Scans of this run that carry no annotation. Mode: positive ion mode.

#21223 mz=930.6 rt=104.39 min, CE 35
#m/z,I
913.3,1.000
869.4,0.023
675.1,0.025
631.2,0.052
587.0,0.023
481.0,0.024
455.5,0.039
415.0,0.081
327.3,0.039
283.3,0.470

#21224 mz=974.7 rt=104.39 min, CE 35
#m/z,I
957.4,1.000
940.7,0.030
913.1,0.023
734.4,0.032
701.4,0.035
675.4,0.048
631.0,0.063
613.4,0.031
481.3,0.024
437.3,0.028
415.2,0.054
371.4,0.032
327.1,0.031
283.3,0.480

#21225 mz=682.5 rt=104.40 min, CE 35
#m/z,I
665.4,1.000
664.6,0.745
663.8,0.429
647.4,0.775
633.6,0.387
629.6,0.741
615.4,0.448
547.5,0.650
531.6,0.319
430.7,0.289
425.3,0.868
369.4,0.495
354.5,0.302
353.4,0.469

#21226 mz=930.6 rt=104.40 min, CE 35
#m/z,I
914.5,1.000
913.6,0.551
870.4,0.077
790.4,0.058
782.4,0.109
740.9,0.049
636.0,0.044
631.5,0.137
588.0,0.036
477.4,0.063
434.3,0.059
415.7,0.105
284.3,0.215
283.3,0.664

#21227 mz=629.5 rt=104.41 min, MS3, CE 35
#m/z,I
611.6,1.000
593.7,0.312
573.6,0.193
555.4,0.294
523.5,0.259
497.7,0.211
455.4,0.251
419.2,0.261
359.4,0.273
325.4,0.171
323.3,0.227
277.3,0.588
275.2,0.383
268.9,0.467

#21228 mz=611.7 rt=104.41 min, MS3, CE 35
#m/z,I
593.5,0.482
555.6,1.000
519.6,0.808
513.2,0.339
487.2,0.195
411.2,0.193
375.3,0.177
351.4,0.234
337.3,0.709
297.2,0.245
275.2,0.252
255.2,0.315
229.3,0.198
191.3,0.284

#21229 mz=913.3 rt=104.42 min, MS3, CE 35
#m/z,I
569.6,0.426
338.2,1.000
283.4,0.572

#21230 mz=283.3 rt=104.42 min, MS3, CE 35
#m/z,I
163.3,0.766
149.3,0.942
135.2,0.827
120.9,0.371
111.0,0.800
108.9,1.000
95.1,0.955

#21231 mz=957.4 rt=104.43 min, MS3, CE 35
#m/z,I
525.8,1.000

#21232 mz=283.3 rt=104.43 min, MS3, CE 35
#m/z,I
239.3,0.186
139.2,0.590
135.0,0.597
109.0,1.000
96.9,0.352
82.7,0.291

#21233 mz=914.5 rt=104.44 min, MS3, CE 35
#m/z,I
870.6,0.602
826.6,1.000
763.8,0.635
657.2,0.524
565.2,0.131
500.4,0.110
415.2,0.669
284.2,0.821
283.5,0.610

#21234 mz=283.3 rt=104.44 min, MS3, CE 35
#m/z,I
84.7,1.000

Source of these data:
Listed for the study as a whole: food metagenome, blank sample
MS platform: LTQ-FT (Thermo Fisher Scientific)
Run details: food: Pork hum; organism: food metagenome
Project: Untargeted metabolome analysis of foods using LC-MS (1)
Accession: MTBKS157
